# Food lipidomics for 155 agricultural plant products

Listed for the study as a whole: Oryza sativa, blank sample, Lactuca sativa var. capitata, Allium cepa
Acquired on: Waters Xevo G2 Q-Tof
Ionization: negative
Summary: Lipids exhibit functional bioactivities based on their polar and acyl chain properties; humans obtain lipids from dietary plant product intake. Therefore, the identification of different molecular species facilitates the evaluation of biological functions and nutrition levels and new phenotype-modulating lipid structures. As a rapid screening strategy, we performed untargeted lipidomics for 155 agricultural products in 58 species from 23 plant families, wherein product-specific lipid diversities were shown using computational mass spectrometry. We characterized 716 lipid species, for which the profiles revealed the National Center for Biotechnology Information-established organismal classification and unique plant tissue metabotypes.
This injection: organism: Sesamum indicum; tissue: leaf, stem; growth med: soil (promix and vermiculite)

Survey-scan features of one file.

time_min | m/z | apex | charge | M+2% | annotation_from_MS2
0.23 | 639.161 | 6.5e3 | - | - |
0.23 | 146.965 | 1.3e3 | - | - |
0.23 | 482.114 | 1.1e3 | - | - |
0.23 | 487.143 | 8.5e2 | - | - |
0.26 | 477.103 | 4.7e4 | - | - | Nepitrin, C22H22O12 [M-H]-
0.26 | 623.197 | 4.5e4 | 1 | 8 |
0.26 | 653.209 | 1.3e4 | 1 | 11 |
0.26 | 621.184 | 8.0e3 | 1 | - |
0.26 | 112.987 | 6.0e3 | - | - |
0.26 | 465.127 | 4.4e3 | - | - |
0.26 | 607.204 | 2.8e3 | 1 | - |
0.26 | 479.110 | 2.7e3 | 1 | - |
0.26 | 461.110 | 2.6e3 | - | - |
0.26 | 491.122 | 1.9e3 | - | - |
0.26 | 419.119 | 1.2e3 | - | - |
0.26 | 258.068 | 1.1e3 | - | - |
0.26 | 179.034 | 1.0e3 | - | - |
0.29 | 173.009 | 1.7e4 | - | - |
0.29 | 711.395 | 1.3e4 | - | - |
0.29 | 159.030 | 1.1e4 | - | - |
0.29 | 142.998 | 1.1e4 | - | - |
0.29 | 451.146 | 3.9e3 | 1 | - |
0.29 | 243.086 | 3.8e3 | - | - |
0.29 | 137.025 | 2.4e3 | - | - |
0.29 | 131.034 | 1.5e3 | - | - |
0.29 | 111.007 | 1.4e3 | - | - |
0.29 | 211.060 | 1.2e3 | - | - |
0.29 | 101.025 | 1.1e3 | - | - |
0.29 | 341.103 | 1.0e3 | - | - |
0.33 | 329.067 | 2.2e3 | - | - |
0.33 | 257.069 | 1.9e3 | - | - |
0.33 | 117.020 | 9.1e2 | - | - |
0.33 | 179.058 | 8.7e2 | - | - |
0.33 | 158.978 | 7.1e2 | - | - |
0.37 | 695.403 | 2.8e3 | - | - |
0.37 | 191.020 | 1.0e3 | - | - |
0.38 | 695.396 | 2.4e3 | - | - |
0.40 | 343.085 | 1.2e3 | - | - |
0.41 | 696.410 | 9.3e2 | - | - |
0.41 | 180.924 | 8.1e2 | - | - |
0.41 | 146.939 | 1.1e3 | - | - |
0.41 | 696.402 | 7.7e2 | - | - |
0.42 | 190.929 | 9.5e2 | - | - |
0.42 | 182.923 | 7.2e2 | - | - |
0.42 | 134.865 | 7.4e2 | - | - |
0.43 | 313.068 | 9.8e2 | - | - |
0.46 | 180.838 | 7.8e2 | - | - |
0.50 | 191.018 | 8.8e2 | - | - |
0.54 | 503.338 | 1.2e3 | - | - |
0.54 | 221.841 | 7.9e2 | - | - |
0.55 | 219.846 | 7.2e2 | - | - |
0.59 | 219.848 | 7.6e2 | - | - |
0.59 | 503.339 | 1.5e3 | 1 | - |
0.61 | 180.840 | 7.2e2 | - | - |
0.69 | 221.843 | 8.5e2 | - | - |
0.70 | 477.097 | 8.5e2 | - | - |
0.72 | 219.845 | 1.2e3 | - | - |
0.78 | 219.846 | 1.1e3 | - | - |
0.80 | 221.844 | 7.1e2 | - | - |
0.87 | 485.326 | 1.5e3 | - | - |
0.92 | 180.838 | 1.1e3 | - | - |
0.95 | 489.349 | 8.9e2 | - | - |
0.99 | 191.020 | 9.2e2 | - | - |
1.00 | 487.342 | 1.1e4 | 1 | - | C30H47O5-
1.00 | 176.843 | 1.3e3 | - | - |
1.15 | 219.844 | 8.4e2 | - | - |
1.18 | 191.017 | 7.7e2 | - | - |
1.23 | 219.845 | 8.5e2 | - | - |
1.24 | 178.842 | 1.7e3 | - | - |
1.25 | 721.365 | 8.0e2 | - | - |
1.27 | 488.343 | 1.2e3 | - | - |
1.28 | 487.343 | 4.2e3 | - | - |
1.29 | 311.168 | 1.4e3 | 1 | - |
1.30 | 664.310 | 8.6e2 | - | - |
1.30 | 488.342 | 1.0e3 | - | - |
1.31 | 176.843 | 1.1e3 | - | - |
1.39 | 633.378 | 9.7e2 | 1 | - |
1.40 | 191.017 | 9.1e2 | - | - |
1.40 | 197.806 | 7.5e2 | - | - |
1.46 | 219.843 | 1.1e3 | - | - |
1.47 | 109.043 | 9.0e2 | - | - |
1.52 | 469.332 | 8.1e2 | - | - |
1.54 | 325.183 | 2.1e3 | - | - |
1.54 | 559.314 | 9.2e2 | - | - |
1.54 | 219.844 | 1.0e3 | - | - |
1.56 | 469.328 | 9.1e2 | - | - |
1.57 | 469.334 | 8.7e2 | - | - |
1.64 | 219.846 | 1.1e3 | - | - |
1.69 | 632.189 | 9.0e2 | - | - |
1.71 | 176.844 | 1.0e3 | - | - |
1.71 | 634.179 | 9.7e2 | - | - |
1.72 | 716.289 | 1.3e3 | - | - |
1.73 | 178.842 | 1.6e3 | - | - |
1.73 | 180.840 | 7.9e2 | - | - |
1.74 | 943.700 | 1.4e3 | 1 | 36 |
1.74 | 100.936 | 9.9e2 | - | - |
1.74 | 517.351 | 9.7e2 | - | - |
1.75 | 471.348 | 2.7e4 | 1 | 8 | C30H47O4-
1.75 | 191.019 | 1.3e3 | - | - |
1.79 | 339.200 | 1.8e3 | - | - |
1.80 | 485.282 | 1.3e4 | 1 | - |
1.88 | 219.844 | 7.2e2 | - | - |
1.93 | 176.843 | 1.4e3 | - | - |
1.94 | 452.276 | 7.4e2 | - | - |
1.94 | 191.019 | 1.3e3 | - | - |
1.95 | 178.841 | 1.7e3 | - | - |
2.00 | 178.842 | 1.5e3 | - | - |
2.02 | 469.332 | 7.4e2 | 1 | - |
2.06 | 658.408 | 1.2e3 | 1 | - |
2.07 | 100.930 | 9.6e2 | - | - |
2.08 | 197.807 | 1.5e3 | - | - |
2.08 | 180.838 | 1.4e3 | - | - |
2.09 | 221.841 | 1.2e3 | - | - |
2.12 | 768.449 | 1.3e3 | 1 | - |
2.13 | 1166.520 | 7.6e2 | - | - |
2.14 | 191.019 | 1.4e3 | - | - |
2.14 | 621.176 | 9.7e2 | - | - |
2.15 | 805.504 | 8.2e2 | - | - |
2.16 | 1165.508 | 1.2e3 | - | - |
2.17 | 610.373 | 8.5e3 | 1 | 10 |
2.17 | 493.293 | 3.3e3 | 1 | - |
2.18 | 621.184 | 8.2e2 | - | - |
2.28 | 100.934 | 1.7e3 | - | - |
2.28 | 158.975 | 1.2e3 | - | - |
2.28 | 626.170 | 1.1e3 | 1 | - |
2.29 | 660.425 | 3.3e3 | - | - |
2.29 | 662.144 | 1.4e3 | - | - |
2.30 | 664.147 | 1.9e3 | 1 | - |
2.30 | 628.169 | 1.1e3 | - | - |
2.31 | 217.071 | 3.5e3 | 1 | - |
2.32 | 501.307 | 3.3e3 | 1 | 9 |
2.34 | 601.232 | 5.1e3 | 1 | - |
2.34 | 753.445 | 9.0e2 | - | - |
2.34 | 1209.758 | 7.2e2 | - | - |
2.35 | 770.461 | 2.1e3 | - | - |
2.35 | 191.018 | 1.6e3 | - | - |
2.35 | 397.294 | 1.2e3 | - | - |
2.35 | 599.274 | 8.9e2 | - | - |
2.35 | 111.012 | 7.5e2 | - | - |
2.36 | 455.353 | 2.9e4 | 1 | - |
2.36 | 1003.620 | 2.2e4 | 1 | 21 |
2.36 | 457.318 | 1.1e4 | 1 | - |
2.36 | 676.415 | 1.2e3 | - | - |
2.38 | 564.302 | 3.2e3 | 1 | 9 |
2.38 | 501.357 | 1.2e3 | - | - |
2.39 | 419.300 | 1.6e3 | - | - |
2.39 | 765.441 | 7.8e2 | - | - |
2.41 | 662.144 | 1.6e3 | - | - |
2.41 | 626.179 | 8.9e2 | - | - |
2.42 | 783.468 | 1.2e3 | 1 | - |
2.42 | 658.411 | 1.1e3 | 1 | - |
2.43 | 782.459 | 2.8e3 | - | - |
2.44 | 645.415 | 1.9e3 | 1 | - |
2.46 | 158.975 | 7.9e2 | - | - |
2.46 | 788.511 | 7.1e2 | 1 | - |
2.47 | 636.425 | 5.1e3 | 1 | 10 |
2.47 | 704.158 | 1.5e3 | - | - |
2.48 | 606.313 | 2.2e3 | - | - |
2.50 | 746.460 | 4.0e3 | - | - |
2.50 | 706.159 | 2.0e3 | 1 | 38 |
2.53 | 1087.642 | 1.7e5 | 1 | 25 |
2.53 | 439.306 | 7.9e4 | 1 | - |
2.53 | 499.328 | 4.9e4 | 1 | 7 |
2.53 | 543.319 | 2.7e4 | 1 | - |
2.53 | 323.259 | 1.8e4 | 1 | - |
2.53 | 641.283 | 2.6e3 | - | - |
2.53 | 191.020 | 1.8e3 | - | - |
2.53 | 1109.625 | 1.4e3 | 1 | - |
2.53 | 180.840 | 9.2e2 | - | - |
2.53 | 306.251 | 8.6e2 | - | - |
2.57 | 643.242 | 6.6e3 | 1 | 18 |
2.57 | 191.017 | 2.1e3 | - | - |
2.57 | 111.009 | 1.5e3 | - | - |
2.57 | 176.845 | 1.5e3 | - | - |
2.60 | 634.408 | 2.0e3 | 1 | - |
2.63 | 299.258 | 3.3e3 | 1 | - |
2.64 | 872.526 | 1.0e3 | - | - |
2.64 | 784.477 | 5.3e3 | 1 | - |
2.68 | 620.329 | 2.1e3 | - | - |
2.68 | 279.234 | 1.2e3 | - | - |
2.68 | 453.322 | 3.6e3 | 1 | - |
2.68 | 337.278 | 8.5e2 | - | - |
2.68 | 1087.685 | 7.8e2 | 1 | - |
2.69 | 513.344 | 2.1e3 | 1 | - |
2.69 | 1115.674 | 2.7e3 | 1 | 28 |
2.69 | 720.173 | 1.5e3 | 1 | - |
2.69 | 557.337 | 7.1e2 | - | - |
2.70 | 718.177 | 1.2e3 | - | - |
2.70 | 658.258 | 9.2e2 | - | - |
2.72 | 997.567 | 9.6e2 | - | - |
2.72 | 967.562 | 8.4e2 | - | - |
2.74 | 100.933 | 1.5e3 | - | - |
2.74 | 968.571 | 7.2e2 | - | - |
2.75 | 176.842 | 1.3e3 | - | - |
2.75 | 592.334 | 1.0e3 | - | - |
2.75 | 629.264 | 1.1e3 | 1 | - |
2.75 | 692.190 | 8.5e2 | - | - |
2.75 | 485.349 | 1.7e3 | 1 | - |
2.76 | 718.171 | 1.3e3 | - | - |
2.76 | 848.529 | 1.1e3 | - | - |
2.76 | 197.808 | 1.1e3 | - | - |
2.76 | 158.975 | 1.1e3 | - | - |
2.77 | 658.249 | 7.3e2 | - | - |
2.77 | 178.842 | 2.3e3 | - | - |
2.78 | 849.523 | 1.1e3 | - | - |
2.79 | 760.477 | 7.5e3 | 1 | 11 | C39H71NO11P-
2.79 | 798.494 | 4.0e3 | 1 | - |
2.79 | 629.276 | 7.6e2 | - | - |
2.80 | 176.843 | 1.4e3 | - | - |
2.88 | 158.975 | 1.2e3 | - | - |
2.89 | 255.233 | 2.4e3 | - | - |
2.89 | 734.192 | 1.7e3 | 1 | 48 |
2.89 | 690.248 | 1.0e3 | - | - |
2.89 | 1146.695 | 9.6e2 | - | - |
2.90 | 1143.703 | 1.6e4 | 1 | 28 |
2.90 | 671.272 | 4.3e3 | 1 | 19 |
2.90 | 634.342 | 3.3e3 | - | - |
2.90 | 732.189 | 1.6e3 | - | - |
2.90 | 856.532 | 1.6e3 | 1 | 25 |
2.90 | 1165.688 | 8.2e2 | 1 | - |
2.92 | 467.337 | 1.1e4 | 1 | 5 |
2.92 | 527.358 | 7.6e3 | 1 | 8 |
2.92 | 571.346 | 3.1e3 | 1 | - |
2.92 | 351.292 | 2.0e3 | 1 | - |
2.92 | 734.184 | 1.5e3 | 1 | 56 |
2.93 | 341.268 | 1.7e3 | - | - |
2.93 | 191.019 | 1.4e3 | - | - |
2.95 | 774.489 | 5.2e3 | 1 | - |
2.96 | 774.496 | 2.6e3 | 1 | - |
2.96 | 1377.849 | 8.0e2 | - | - |
2.97 | 805.508 | 1.1e3 | 1 | 22 |
2.97 | 836.523 | 2.6e3 | - | - |
2.97 | 789.514 | 1.7e3 | - | - |
2.97 | 1361.869 | 1.6e3 | 1 | - |
2.97 | 851.514 | 1.4e3 | - | - |
2.98 | 825.488 | 1.4e3 | 1 | 51 |
2.98 | 788.499 | 7.1e2 | - | - |
2.99 | 852.510 | 1.8e3 | - | - |
2.99 | 787.498 | 1.6e3 | - | - |
2.99 | 833.502 | 1.4e3 | - | - |
3.00 | 199.806 | 8.5e2 | - | - |
3.00 | 197.809 | 7.7e2 | - | - |
3.04 | 219.844 | 7.7e2 | - | - |
3.05 | 840.536 | 1.3e3 | - | - |
3.08 | 180.838 | 9.2e2 | - | - |
3.08 | 858.549 | 3.6e3 | - | - |
3.08 | 842.553 | 1.6e3 | 1 | - |
3.08 | 843.549 | 8.7e2 | - | - |
3.08 | 840.547 | 7.3e2 | - | - |
3.10 | 859.550 | 1.7e3 | 1 | - |
3.10 | 180.840 | 8.2e2 | - | - |
3.12 | 816.531 | 1.0e3 | - | - |
3.13 | 788.505 | 8.6e2 | 1 | - |
3.13 | 842.564 | 8.2e2 | - | - |
3.14 | 734.472 | 1.7e3 | 1 | - |
3.15 | 836.522 | 8.4e2 | - | - |
3.17 | 191.020 | 7.9e2 | - | - |
3.17 | 619.421 | 5.4e3 | 1 | - |
3.17 | 609.389 | 9.2e2 | - | - |
3.17 | 610.395 | 8.6e2 | - | - |
3.17 | 822.530 | 1.2e3 | 1 | - |
3.18 | 816.539 | 1.2e3 | - | - |
3.20 | 937.410 | 9.2e2 | - | - |
3.20 | 938.400 | 7.4e2 | - | - |
3.21 | 180.838 | 8.7e2 | - | - |
3.21 | 837.482 | 8.7e4 | 1 | 18 |
3.21 | 935.462 | 9.5e2 | - | - |
3.23 | 853.490 | 1.3e3 | 1 | 14 |
3.24 | 178.844 | 1.7e3 | - | - |
3.24 | 818.552 | 1.2e3 | 1 | - |
3.25 | 834.551 | 2.8e3 | 1 | 17 |
3.25 | 818.561 | 9.6e2 | - | - |
3.25 | 825.487 | 8.6e2 | - | - |
3.26 | 607.421 | 1.1e4 | 1 | 9 |
3.26 | 953.544 | 2.0e3 | 1 | 17 |
3.26 | 599.394 | 9.6e2 | - | - |
3.28 | 597.394 | 1.0e3 | - | - |
3.30 | 813.482 | 4.5e3 | 1 | 28 |
3.30 | 619.419 | 7.4e3 | 1 | - |
3.31 | 736.493 | 6.7e3 | 1 | 11 | C41H72NO8P [M-H]-
3.31 | 191.018 | 7.2e2 | 1 | - |
3.33 | 736.489 | 5.3e3 | 1 | 13 | C41H72NO8P [M-H]-
3.33 | 765.472 | 1.9e3 | 1 | - |
3.35 | 283.263 | 3.7e3 | 1 | - |
3.35 | 824.546 | 2.6e3 | 1 | - |
3.35 | 816.534 | 8.7e2 | - | - |
3.35 | 176.846 | 9.6e2 | - | - |
3.39 | 839.498 | 3.5e4 | 1 | 22 |
3.39 | 967.559 | 3.0e3 | 1 | - |
3.39 | 801.481 | 1.4e3 | 1 | 12 |
3.40 | 621.437 | 2.4e4 | 1 | 8 |
3.40 | 613.408 | 1.3e3 | - | - |
3.41 | 855.503 | 3.6e3 | 1 | - |
3.41 | 611.410 | 2.8e3 | - | - |
3.44 | 827.489 | 7.5e2 | - | - |
3.45 | 955.563 | 1.5e3 | 1 | - |
3.45 | 789.486 | 1.1e3 | 1 | - |
3.46 | 865.513 | 7.6e3 | 1 | - |
3.46 | 997.561 | 9.2e2 | - | - |
3.47 | 738.508 | 6.3e3 | 1 | - | C41H74NO8P [M-H]-
3.47 | 180.838 | 7.8e2 | - | - |
3.49 | 800.545 | 1.0e3 | - | - |
3.50 | 815.498 | 1.8e5 | 1 | 20 |
3.50 | 765.484 | 1.2e3 | - | - |
3.53 | 981.577 | 1.9e5 | 1 | 21 |
3.53 | 935.573 | 2.0e4 | 1 | 20 |
3.53 | 831.504 | 1.5e4 | 1 | - | PI 34:3, C43H77O13P [M-H]-
3.53 | 995.595 | 5.2e3 | 1 | 27 |
3.53 | 998.571 | 5.0e3 | 1 | - |
3.53 | 1095.549 | 2.5e3 | - | - |
3.53 | 657.349 | 1.0e3 | - | - |
3.53 | 973.548 | 8.7e2 | - | - |
3.56 | 741.471 | 2.5e4 | - | - |
3.56 | 841.514 | 1.1e4 | 1 | - |
3.60 | 791.498 | 5.3e3 | 1 | 17 |
3.63 | 734.478 | 1.6e4 | 1 | - | PE 36:6, C41H70NO8P [M-H]-
3.63 | 823.532 | 1.0e4 | 1 | - |
3.63 | 958.585 | 3.1e3 | - | - |
3.65 | 743.488 | 4.8e4 | - | - | PG 34:3, C40H73O10P [M-H]-
3.65 | 745.494 | 6.4e3 | - | - |
3.65 | 805.511 | 5.4e3 | - | - |
3.65 | 1487.974 | 4.5e3 | - | - |
3.65 | 693.474 | 2.0e3 | - | - |
3.65 | 1489.986 | 1.7e3 | - | - |
3.65 | 807.512 | 1.4e3 | - | - |
3.65 | 740.532 | 1.0e3 | - | - |
3.66 | 707.465 | 1.3e4 | 1 | 13 | C40H68O8P-
3.66 | 730.547 | 4.5e3 | - | - |
3.66 | 776.554 | 3.5e3 | 1 | - |
3.66 | 829.514 | 2.6e3 | 1 | - |
3.69 | 817.515 | 1.7e4 | 1 | - |
3.69 | 793.518 | 3.2e3 | - | - |
3.72 | 833.518 | 3.0e4 | 1 | - | PI 34:2, C43H79O13P [M-H]-
3.72 | 985.603 | 3.5e3 | - | - |
3.72 | 937.585 | 2.5e3 | - | - |
3.72 | 681.450 | 1.3e3 | - | - |
3.76 | 836.515 | 9.8e3 | - | - |
3.76 | 858.539 | 3.2e3 | - | - |
3.76 | 934.504 | 2.4e3 | - | - |
3.76 | 810.500 | 1.6e3 | - | - |
3.76 | 158.975 | 1.6e3 | - | - |
3.79 | 819.525 | 6.5e5 | 1 | 17 |
3.79 | 824.543 | 1.8e4 | 1 | 14 | PC 36:5, C44H78NO8P [M+HCOO]-
3.79 | 773.523 | 1.5e4 | - | - |
3.79 | 277.218 | 6.0e3 | - | - |
3.79 | 1550.049 | 2.2e3 | - | - |
3.79 | 1597.060 | 2.1e3 | - | - |
3.79 | 860.544 | 8.6e2 | - | - |
3.83 | 793.511 | 3.1e4 | 1 | - | SQDG 32:0, C41H78O12S [M-H]-
3.83 | 736.492 | 2.6e4 | - | - | PE 36:5, C41H72NO8P [M-H]-
3.83 | 745.501 | 1.8e4 | 1 | 11 | PG 34:2, C40H75O10P [M-H]-
3.83 | 683.466 | 1.5e4 | 1 | - | *OCC(COP(=O)(O)OC)O* with * = 2 chains, 34:3 in total, C38H69O8P [M-H]-
3.83 | 843.529 | 1.2e4 | 1 | 18 |
3.83 | 1520.020 | 4.7e3 | - | - |
3.83 | 1494.012 | 1.9e3 | - | - |
3.86 | 959.592 | 8.6e4 | 1 | - |
3.86 | 719.486 | 4.4e4 | 1 | - |
3.86 | 1439.975 | 1.1e4 | - | - |
3.86 | 709.479 | 7.8e3 | 1 | - |
3.86 | 914.590 | 5.7e3 | - | - |
3.86 | 973.606 | 2.4e3 | - | - |
3.86 | 1465.993 | 1.9e3 | - | - |
3.89 | 795.522 | 1.1e4 | 1 | - |
3.89 | 771.525 | 9.8e2 | - | - |
3.94 | 721.500 | 7.3e4 | 1 | 11 |
3.94 | 800.543 | 5.2e4 | 1 | - | PC 34:3, C42H78NO8P [M+HCOO]-
3.94 | 1444.005 | 9.0e3 | - | - |
3.94 | 1478.044 | 2.1e3 | 1 | - |
3.94 | 741.523 | 1.1e3 | - | - |
3.94 | 821.424 | 1.0e3 | - | - |
3.94 | 1557.092 | 8.8e2 | - | - |
3.96 | 1468.016 | 1.1e3 | - | - |
3.99 | 712.490 | 4.1e4 | 1 | 10 | PE 34:3, C39H72NO8P [M-H]-
3.99 | 821.538 | 2.9e4 | 1 | 15 |
3.99 | 1498.040 | 2.3e3 | - | - |
3.99 | 838.529 | 1.4e3 | - | - |
3.99 | 383.349 | 1.2e3 | - | - |
3.99 | 1494.055 | 1.0e3 | - | - |
4.02 | 738.506 | 3.3e4 | 1 | 13 | PE 36:4, C41H74NO8P [M-H]-
4.02 | 826.557 | 3.0e4 | 1 | 14 |
4.02 | 685.479 | 1.8e4 | 1 | - | C38H70O8P-
4.02 | 747.517 | 1.3e4 | 1 | 12 | PG 34:1, C40H77O10P [M-H]-
4.02 | 766.536 | 1.2e3 | - | - |
4.02 | 1520.064 | 1.1e3 | - | - |
4.06 | 961.609 | 8.7e3 | 1 | - |
4.09 | 847.557 | 9.0e3 | 1 | - |
4.09 | 659.465 | 2.5e3 | - | - |
4.12 | 764.524 | 2.1e3 | - | - |
4.12 | 735.518 | 1.6e3 | - | - |
4.12 | 776.540 | 1.4e3 | 1 | 14 |
4.12 | 853.582 | 1.0e3 | - | - |
4.12 | 774.543 | 7.4e2 | - | - |
4.13 | 871.559 | 3.0e3 | 1 | - |
4.15 | 1560.113 | 1.5e3 | - | - |
4.15 | 835.559 | 9.9e2 | - | - |
4.17 | 802.559 | 4.7e4 | 1 | 15 |
4.17 | 797.541 | 2.7e4 | 1 | 12 |
4.17 | 987.622 | 1.0e4 | - | - |
4.17 | 814.538 | 2.2e3 | - | - |
4.17 | 989.631 | 2.1e3 | - | - |
